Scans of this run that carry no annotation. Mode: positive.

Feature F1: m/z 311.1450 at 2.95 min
311.1434[100.00]; 85.0216[70.36]; 309.1323[25.81]; 169.0806[20.91]; 309.1989[13.31]; 209.1209[10.59]; 121.0968[10.32]; 159.0686[10.32]; 274.1880[9.78]; 187.1494[9.51]; 197.9206[9.51]; 93.0631[9.23]; 277.1399[9.23]; 292.1577[8.97]; 144.0994[8.42]; 231.1518[8.42]; 257.1520[8.42]; 183.1166[7.88]; 223.2005[7.61]; 291.2126[7.61]; 268.1562[7.33]; 201.1610[7.06]; 217.0841[7.06]; 270.1102[7.06]; 294.1649[6.79]; 245.1119[6.52]; 283.1131[5.98]; 291.1974[5.98]; 309.1641[5.98]; 189.1061[5.71]; 237.1470[5.71]; 259.2061[5.71]; 293.1332[5.71]; 297.2101[5.71]; 187.1082[5.43]; 247.1275[5.43]

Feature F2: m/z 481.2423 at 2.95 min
305.2115[100.00]; 307.1924[37.74]; 185.1147[30.47]; 479.1893[23.72]; 478.1800[23.45]; 121.0943[22.91]; 287.1993[21.56]; 269.1888[19.68]; 249.1881[19.41]; 251.2001[14.55]; 305.1626[14.55]; 167.1100[14.28]; 304.1588[12.67]; 267.1927[12.40]; 305.1364[12.40]; 266.2044[11.59]; 145.0970[10.78]; 159.0232[10.51]; 303.1764[10.51]; 464.1961[10.24]; 211.1461[9.97]; 309.2077[9.44]; 139.1120[9.16]; 326.2050[8.89]; 249.1038[8.62]; 135.1117[8.36]; 180.1026[8.36]; 268.1991[8.36]; 306.2127[8.36]; 156.1089[8.09]; 265.1776[8.09]; 239.1585[7.82]; 286.2140[7.82]; 152.1014[7.55]; 168.1058[7.55]; 231.1265[7.55]

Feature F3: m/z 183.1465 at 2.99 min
156.1358[100.00]; 183.1470[97.80]; 85.0553[12.50]; 141.9550[11.41]; 156.1049[11.14]; 137.0940[8.70]; 161.0591[7.88]; 143.9662[7.34]; 157.1269[7.34]; 159.9631[7.07]; 165.1216[6.79]; 155.9565[6.52]; 161.0840[6.52]; 178.9887[5.98]; 148.9663[5.44]; 160.9645[4.62]

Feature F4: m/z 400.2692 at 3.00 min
400.2703[100.00]; 161.1273[11.23]; 223.1670[6.62]; 197.1503[5.97]; 85.0211[3.63]; 179.1447[2.93]; 121.0885[2.77]; 198.1518[2.66]; 157.0444[2.60]; 144.0953[2.44]; 398.1078[2.39]; 193.0883[2.33]; 224.1740[2.33]; 113.0906[2.22]; 97.0620[1.95]; 161.0928[1.95]; 305.1773[1.95]; 319.1927[1.84]; 129.0690[1.79]; 133.0962[1.79]; 134.1035[1.79]; 358.0439[1.74]; 119.0915[1.68]; 297.1546[1.68]; 179.1053[1.63]; 145.0961[1.57]; 163.1068[1.57]; 338.0690[1.57]; 106.0677[1.52]; 206.1602[1.52]; 318.1777[1.52]; 327.1456[1.52]; 352.1443[1.52]; 356.1816[1.52]; 381.2047[1.52]; 207.1275[1.46]

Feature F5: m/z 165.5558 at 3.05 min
103.0272[100.00]; 148.0762[50.93]; 100.0546[48.12]; 158.9958[35.84]; 146.0666[30.20]; 84.9533[29.25]; 150.0892[28.30]; 125.0537[26.42]; 107.0832[22.64]; 109.0966[22.64]; 127.0405[17.92]; 140.0461[17.92]; 101.0637[16.98]

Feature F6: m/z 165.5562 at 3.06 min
155.0454[100.00]; 138.0724[90.38]; 121.0956[75.00]; 111.0663[59.62]; 100.0574[53.86]; 156.0481[53.86]; 95.0789[51.90]; 163.0493[46.14]; 82.0521[44.24]; 143.9932[44.24]; 125.9786[42.31]; 102.9640[38.45]; 101.0593[32.69]; 81.0637[30.76]

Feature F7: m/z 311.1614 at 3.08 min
85.0218[100.00]; 251.1279[47.79]; 149.0932[32.97]; 137.0904[28.55]; 311.1606[18.76]; 253.1426[15.45]; 121.0956[13.09]; 182.1152[12.98]; 144.0982[11.03]; 165.0881[10.51]; 167.1025[9.99]; 133.0970[8.45]; 151.1028[7.52]; 252.1298[6.80]; 131.0804[6.49]; 291.1966[6.49]; 309.2064[6.08]; 123.1090[5.56]; 157.0465[5.05]; 294.1354[4.95]; 93.0611[4.74]; 293.1517[4.74]; 138.0970[4.64]; 270.1056[4.53]; 177.0916[4.43]; 116.0850[4.23]; 130.0482[4.02]; 231.1277[3.81]; 309.1574[3.81]; 135.0904[3.71]; 107.0837[3.50]; 147.0767[3.50]; 107.0448[3.40]; 131.0504[3.40]; 108.0967[3.19]; 214.0956[3.19]

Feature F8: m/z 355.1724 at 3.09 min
355.1699[100.00]; 353.1956[10.17]; 274.1408[9.42]; 353.1618[8.77]; 144.0976[6.44]; 251.1264[6.34]; 275.1477[6.25]; 151.1049[5.32]; 133.0983[4.29]; 213.0778[4.29]; 111.0460[3.92]; 141.9573[3.64]; 289.1792[3.64]; 339.2095[3.64]; 213.1594[3.55]; 340.1900[3.55]; 301.1811[3.36]; 190.0572[3.27]; 152.0851[2.80]; 194.1279[2.80]; 199.0185[2.80]; 149.0848[2.71]; 245.1461[2.71]; 319.2341[2.71]; 166.0805[2.61]; 207.0900[2.61]; 259.1704[2.61]; 263.1591[2.61]; 283.1854[2.61]; 285.0990[2.61]; 318.2145[2.61]; 333.0978[2.61]; 162.0988[2.52]; 191.1033[2.52]; 221.1463[2.52]; 269.0402[2.52]

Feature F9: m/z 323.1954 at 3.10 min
323.1968[100.00]; 213.1319[8.82]; 227.1411[7.97]; 145.0921[7.54]; 305.1697[7.26]; 321.1590[7.26]; 215.1380[7.11]; 214.1310[5.98]; 287.1355[5.98]; 280.1241[5.69]; 207.0943[5.40]; 303.1637[5.40]; 180.1077[5.26]; 194.1255[5.12]; 306.1793[5.12]; 171.0882[4.98]; 246.1201[4.84]; 213.0666[4.41]; 232.1736[4.41]; 198.0869[4.13]; 147.0969[3.98]; 302.1147[3.98]; 149.0937[3.84]; 237.1408[3.84]; 121.0579[3.70]; 171.1194[3.70]; 219.0633[3.70]; 294.1116[3.70]; 221.0989[3.56]; 203.1105[3.41]; 251.0746[3.41]; 269.1639[3.41]; 271.1650[3.41]; 217.1567[3.27]; 279.0047[3.27]; 256.0012[3.13]

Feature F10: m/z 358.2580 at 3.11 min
358.2606[100.00]; 356.2403[20.36]; 163.0708[6.34]; 277.1765[5.47]; 137.1265[5.07]; 339.1820[4.99]; 121.0974[4.83]; 356.1757[4.60]; 85.0221[4.28]; 259.1613[3.80]; 179.1370[3.72]; 281.1715[3.64]; 293.1728[3.64]; 261.1487[3.49]; 241.1553[3.41]; 147.0780[3.17]; 322.2021[3.17]; 239.1811[3.09]; 323.1909[3.01]; 259.0172[2.85]; 126.0871[2.77]; 295.1910[2.77]; 144.0959[2.69]; 197.1514[2.69]; 297.1669[2.69]; 123.0705[2.62]; 151.1449[2.62]; 247.1603[2.62]; 181.0999[2.54]; 266.1201[2.54]; 233.0039[2.46]; 213.1624[2.38]; 207.0169[2.30]; 305.1414[2.30]; 169.0800[2.22]; 223.1111[2.22]

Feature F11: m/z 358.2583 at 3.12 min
358.2573[100.00]; 356.2453[16.38]; 85.0209[9.19]; 161.1283[6.65]; 137.1256[6.24]; 295.1896[5.50]; 305.1707[3.76]; 149.0552[3.69]; 189.1098[3.69]; 153.0846[3.49]; 259.1691[3.16]; 281.1807[3.16]; 149.0903[3.09]; 321.1733[2.95]; 261.1945[2.62]; 163.0727[2.55]; 177.0072[2.42]; 179.1464[2.42]; 217.1209[2.42]; 269.1509[2.35]; 323.1221[2.28]; 255.1521[2.21]; 135.1115[2.01]; 287.1624[2.01]; 341.1949[2.01]; 219.1430[1.95]; 239.2037[1.95]; 267.1782[1.95]; 271.1050[1.95]; 137.0564[1.88]; 241.1198[1.88]; 285.1787[1.88]; 304.3446[1.88]; 202.1316[1.81]; 308.1743[1.81]; 323.1831[1.81]

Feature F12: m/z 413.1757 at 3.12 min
237.1450[100.00]; 413.1819[76.03]; 221.1516[21.68]; 411.2403[21.09]; 411.1543[19.36]; 235.1295[18.21]; 238.1462[15.89]; 180.1444[15.03]; 379.2151[12.43]; 209.1136[10.98]; 370.6929[10.69]; 191.1223[10.11]; 217.1266[9.25]; 326.1778[8.96]; 200.0304[8.38]; 339.1593[8.38]; 359.2013[8.38]; 175.1626[8.09]; 189.9918[8.09]; 191.1005[8.09]; 342.2050[8.09]; 142.9993[7.81]; 177.1548[7.81]; 251.1428[7.81]; 322.0857[7.81]; 349.2170[7.81]; 359.1295[7.81]; 384.7358[7.81]; 135.0724[7.51]; 162.1322[7.51]; 193.0290[7.51]; 219.1605[7.51]; 253.0646[7.51]; 319.1933[7.51]; 146.1093[7.23]; 159.1138[6.93]

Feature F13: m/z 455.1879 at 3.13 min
279.1550[100.00]; 281.1718[70.90]; 455.1932[50.93]; 453.2592[15.49]; 277.1357[15.03]; 262.1498[12.92]; 221.1505[11.74]; 280.1611[11.51]; 219.1712[11.27]; 237.1282[10.10]; 150.0999[9.86]; 217.0300[9.39]; 256.1396[8.22]; 151.1091[7.98]; 254.0051[7.98]; 337.0917[7.98]; 279.2511[7.75]; 282.1726[7.75]; 278.1448[7.51]; 453.1711[7.51]; 153.1207[7.28]; 279.1963[7.28]; 301.2142[7.28]; 172.1242[6.57]; 275.1960[6.57]; 326.9690[6.57]; 224.1675[6.34]; 368.1766[6.34]; 334.1929[6.10]; 438.1815[6.10]; 125.0809[5.87]; 170.9940[5.87]; 199.0166[5.87]; 287.2079[5.87]; 367.1767[5.87]; 134.0997[5.63]

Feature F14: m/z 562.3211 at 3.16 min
562.3209[100.00]; 386.2916[56.84]; 387.2803[15.00]; 337.1051[7.76]; 347.2343[7.25]; 300.1623[6.58]; 545.2513[6.41]; 123.1180[6.24]; 559.3184[6.24]; 387.1769[5.73]; 479.1857[5.73]; 297.0246[5.57]; 301.1460[5.40]; 271.1515[5.23]; 136.0520[5.06]; 161.0534[5.06]; 285.1439[5.06]; 418.1013[5.06]; 390.2480[4.89]; 194.0771[4.72]; 367.1847[4.72]; 467.1183[4.72]; 530.6657[4.72]; 203.1828[4.55]; 243.1514[4.55]; 249.1099[4.55]; 338.1169[4.55]; 312.1408[4.39]; 350.1477[4.39]; 303.2372[4.21]; 223.1344[4.05]; 268.2337[4.05]; 157.1187[3.88]; 256.1475[3.88]; 386.2336[3.88]; 230.1403[3.71]

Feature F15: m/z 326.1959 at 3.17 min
326.1957[100.00]; 183.0987[33.25]; 267.1211[30.37]; 165.0894[9.06]; 85.0227[8.04]; 268.1255[5.80]; 184.1020[3.63]; 144.0963[1.50]; 86.0274[0.71]

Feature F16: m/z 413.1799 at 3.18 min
237.1468[100.00]; 413.1787[95.41]; 239.1644[32.32]; 237.1819[22.71]; 235.1310[17.03]; 219.1360[16.59]; 411.2339[13.54]; 411.1957[12.66]; 238.1519[10.26]; 240.1689[10.05]; 411.1738[10.05]; 238.2016[8.95]; 208.9893[7.86]; 195.0206[7.64]; 185.1268[7.42]; 205.1224[7.42]; 243.1384[7.42]; 143.0338[7.21]; 199.1120[6.77]; 368.1183[6.77]; 126.0593[6.55]; 397.1982[6.55]; 131.0824[6.33]; 329.1371[6.33]; 199.0147[6.11]; 221.1472[6.11]; 227.0917[6.11]; 162.9967[5.90]; 357.1850[5.90]; 395.1706[5.90]; 144.9734[5.68]; 175.1353[5.68]; 217.0061[5.68]; 256.1601[5.68]; 363.2261[5.68]; 159.1178[5.46]

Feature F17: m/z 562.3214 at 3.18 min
562.3199[100.00]; 386.2886[51.95]; 365.1434[11.30]; 560.3066[10.00]; 291.1257[9.35]; 387.2888[9.13]; 207.1784[8.04]; 337.1035[8.04]; 299.1531[7.82]; 384.2573[7.82]; 253.1465[7.61]; 385.2002[7.61]; 476.2153[7.61]; 500.1781[7.39]; 290.1755[6.74]; 301.1371[6.74]; 268.0733[6.52]; 261.0807[6.09]; 275.2040[6.09]; 277.2263[6.09]; 470.1656[6.09]; 161.1283[5.87]; 281.0974[5.87]; 391.1642[5.87]; 367.1626[5.65]; 386.1581[5.65]; 341.1793[5.44]; 355.1344[5.44]; 360.1130[5.22]; 383.2668[5.22]; 389.1917[5.22]; 152.0864[5.00]; 245.0892[5.00]; 318.2462[5.00]; 334.9716[5.00]; 454.7777[5.00]

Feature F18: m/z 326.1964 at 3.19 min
326.1970[100.00]; 183.0998[23.97]; 267.1227[23.58]; 165.0884[9.34]; 268.1269[6.00]; 85.0215[5.01]; 184.1018[2.54]; 273.1808[1.63]; 166.0895[1.53]; 291.1562[1.42]; 324.2194[1.08]; 324.1942[1.03]; 309.1974[0.92]; 267.0842[0.89]; 273.1487[0.87]; 291.2086[0.87]; 284.9461[0.85]; 160.0074[0.82]; 144.1001[0.80]; 228.0499[0.76]; 293.1789[0.76]; 111.0737[0.71]; 159.0643[0.71]; 109.0665[0.66]; 310.1629[0.66]; 125.0540[0.64]; 125.0939[0.64]; 175.0724[0.64]; 185.1130[0.64]; 251.1772[0.64]; 231.1854[0.62]; 269.1276[0.62]; 105.0644[0.60]; 183.0604[0.60]; 186.1355[0.60]; 217.1162[0.57]

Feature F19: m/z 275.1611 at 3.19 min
177.0883[100.00]; 221.1387[96.07]; 254.0732[96.07]; 119.0770[84.33]; 244.0885[70.58]; 163.1450[68.61]; 202.0812[66.65]; 137.0617[60.81]; 215.1376[60.81]; 179.0929[54.91]; 259.0997[54.91]; 266.1712[54.91]; 148.1134[52.95]; 172.0199[52.95]; 257.0378[52.95]; 259.1996[52.95]; 218.0656[50.98]; 213.1203[49.02]; 222.1602[49.02]; 144.9722[47.05]; 189.0342[47.05]; 223.0616[47.05]; 249.1442[47.05]; 233.0730[45.11]; 105.0660[43.15]; 136.9247[43.15]; 275.1608[43.15]; 172.1130[41.18]; 175.0779[39.22]; 259.0103[39.22]; 151.1002[37.25]; 163.0723[37.25]; 216.1453[37.25]; 178.0923[35.29]; 193.1604[35.29]; 207.1425[35.29]

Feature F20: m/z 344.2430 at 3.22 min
344.2420[100.00]; 123.1127[18.26]; 163.0726[17.40]; 141.1239[16.38]; 235.1755[6.38]; 291.1891[5.80]; 99.0799[5.65]; 243.1603[5.07]; 245.1953[5.07]; 87.0379[4.93]; 183.1142[4.49]; 81.0648[4.20]; 254.1450[4.20]; 307.9729[4.20]; 197.0770[4.06]; 328.1499[4.06]; 143.1024[3.91]; 265.1364[3.91]; 308.1873[3.91]; 197.0095[3.77]; 342.2166[3.77]; 267.1377[3.62]; 273.0586[3.62]; 342.3334[3.62]; 169.1196[3.33]; 196.1473[3.33]; 309.1951[3.33]; 95.0785[3.19]; 175.0986[3.19]; 321.0772[3.19]; 325.2476[3.19]; 231.0798[3.04]; 325.1692[3.04]; 149.0877[2.90]; 208.0983[2.90]; 213.1435[2.90]

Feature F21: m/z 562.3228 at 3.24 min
562.3220[100.00]; 386.2893[54.69]; 387.2947[14.00]; 309.2073[5.77]; 388.2953[1.70]; 189.1598[1.59]; 123.1142[1.47]; 248.1686[1.40]; 207.1717[1.36]; 133.1020[1.30]; 337.1111[1.28]

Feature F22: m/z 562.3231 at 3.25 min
562.3225[100.00]; 386.2909[68.55]; 387.2925[18.36]; 207.1738[3.97]; 368.2821[3.25]; 231.1373[2.54]; 189.1601[2.49]; 337.1056[2.49]; 385.2280[2.10]; 309.2126[2.01]; 161.1295[1.83]; 232.1918[1.52]; 263.1778[1.52]; 355.2464[1.47]

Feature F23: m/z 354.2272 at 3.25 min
354.2280[100.00]; 151.1092[41.24]; 153.1235[26.20]; 297.1681[20.53]; 135.1107[19.12]; 279.1600[11.68]; 195.1362[11.15]; 281.1926[10.09]; 154.1282[9.74]; 177.1272[8.67]; 321.2302[8.67]; 149.1242[8.32]; 298.1682[7.97]; 335.2184[7.97]; 145.0427[7.79]; 162.1082[7.79]; 261.1442[6.55]; 295.1582[6.55]; 264.1454[6.20]; 144.0990[5.84]; 239.1335[5.66]; 81.0627[5.49]; 274.1483[5.49]; 291.1183[5.49]; 131.0348[5.31]; 201.0988[5.31]; 352.1686[5.31]; 125.1240[5.13]; 141.0477[5.13]; 138.0099[4.96]; 335.2698[4.96]; 272.8363[4.78]; 197.0805[4.60]; 273.1434[4.60]; 102.0861[4.25]; 107.0283[4.25]

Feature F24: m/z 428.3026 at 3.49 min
255.2095[100.00]; 428.3039[84.91]; 273.2214[20.67]; 161.1312[11.36]; 251.1223[11.36]; 256.2173[10.61]; 321.1346[8.38]; 149.0573[7.26]; 297.9337[7.26]; 145.0948[6.89]; 251.2042[6.89]; 418.8943[6.15]; 241.1450[5.77]; 147.1176[5.59]; 254.2107[5.59]; 217.1597[5.40]; 331.1653[5.22]; 121.0960[5.03]; 214.1610[5.03]; 235.1942[5.03]; 348.2117[5.03]; 326.2278[4.84]; 157.1326[4.66]; 315.1454[4.66]; 150.1320[4.47]; 345.1692[4.47]; 367.1384[4.47]; 393.2173[4.47]; 412.2699[4.47]; 197.1468[4.28]; 345.2091[4.28]; 135.1136[4.10]; 162.0956[4.10]; 209.1085[4.10]; 411.1712[4.10]; 317.0520[3.91]

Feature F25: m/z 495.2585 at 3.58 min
319.2267[100.00]; 320.2294[22.19]; 301.2152[11.02]; 273.2194[7.15]; 274.2167[3.34]; 317.2115[2.72]; 321.2346[2.40]; 135.1135[2.35]; 203.1443[2.35]; 255.2057[2.35]; 193.1152[2.30]; 145.0958[2.25]; 318.7709[2.14]

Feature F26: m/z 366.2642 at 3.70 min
366.2598[100.00]; 125.0551[24.80]; 306.9887[23.14]; 207.1156[19.83]; 321.1260[18.18]; 322.9669[18.18]; 207.0967[17.36]; 111.0745[16.53]; 127.0520[16.53]; 321.8829[16.53]; 342.2517[16.53]; 209.1511[15.71]; 103.0322[14.88]; 187.1420[14.88]; 307.1917[14.88]; 249.1499[14.05]; 264.1766[14.05]

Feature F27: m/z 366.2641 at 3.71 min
366.2654[100.00]; 145.0960[33.94]; 85.0227[13.14]; 301.0872[11.32]; 364.2560[11.32]; 121.1003[10.59]; 103.0274[9.49]; 318.9934[9.49]; 95.0105[9.12]; 236.9595[8.76]; 304.9604[8.76]; 151.0939[8.39]; 355.3871[8.03]; 223.1312[7.66]; 250.1365[7.66]; 157.0366[7.30]; 307.1908[7.30]; 249.1497[6.93]; 347.8672[6.93]; 229.1222[6.57]; 322.0045[6.57]; 333.0992[6.57]; 305.8973[6.20]

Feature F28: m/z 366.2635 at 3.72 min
366.2624[100.00]; 187.1491[9.89]; 187.1768[8.97]; 321.2603[7.59]; 102.0157[6.90]; 243.8940[6.90]; 213.0037[6.44]; 349.2200[6.44]; 243.0974[6.21]; 344.9301[6.21]; 145.0949[5.75]; 268.9965[5.75]; 275.2030[5.52]; 159.0217[5.29]; 208.9953[5.29]; 85.0227[5.06]; 151.0937[5.06]; 182.9478[5.06]; 311.2119[4.83]; 157.0337[4.60]; 248.8875[4.60]; 300.9249[4.37]; 148.0724[4.14]; 309.0009[4.14]; 324.9298[4.14]

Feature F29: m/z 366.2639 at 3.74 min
366.2640[100.00]; 326.1751[21.02]; 295.1371[18.47]; 139.0734[17.83]; 145.0967[16.56]; 317.1744[16.56]; 223.1331[15.92]; 122.1011[15.28]; 313.1315[15.28]; 217.1188[14.65]; 305.1772[14.01]; 190.9824[13.37]; 341.1707[12.74]; 305.2100[11.46]; 187.1450[10.83]; 338.8557[10.83]; 274.8684[10.19]; 347.1863[10.19]; 350.2030[10.19]

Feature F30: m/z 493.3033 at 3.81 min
281.2510[100.00]; 299.2567[80.57]; 263.2383[31.23]; 141.0127[19.01]; 300.2558[17.65]; 279.2303[16.06]; 321.2405[15.61]; 282.2524[13.35]; 272.9318[12.45]; 440.2766[11.54]; 245.2211[11.31]; 253.2664[11.08]; 199.1875[9.28]; 317.2727[8.83]; 207.1759[7.92]; 384.8615[7.69]; 317.2021[7.24]; 254.2516[6.56]; 458.2784[6.56]; 297.1348[6.11]; 301.0430[6.11]; 406.1241[6.11]; 439.2852[6.11]; 272.0804[5.88]; 457.2803[5.88]; 147.1120[5.65]; 249.1546[5.65]; 280.2332[5.43]; 163.1409[4.98]; 177.1257[4.98]; 187.1633[4.98]; 199.1598[4.98]; 377.9814[4.98]; 119.0956[4.75]; 127.0705[4.75]; 179.1423[4.75]

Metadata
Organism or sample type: Homo sapiens
MS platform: maXis
Study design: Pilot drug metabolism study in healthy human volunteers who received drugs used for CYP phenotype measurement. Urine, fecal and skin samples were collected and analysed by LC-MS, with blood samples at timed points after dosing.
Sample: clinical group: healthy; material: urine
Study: DrugMetabolism
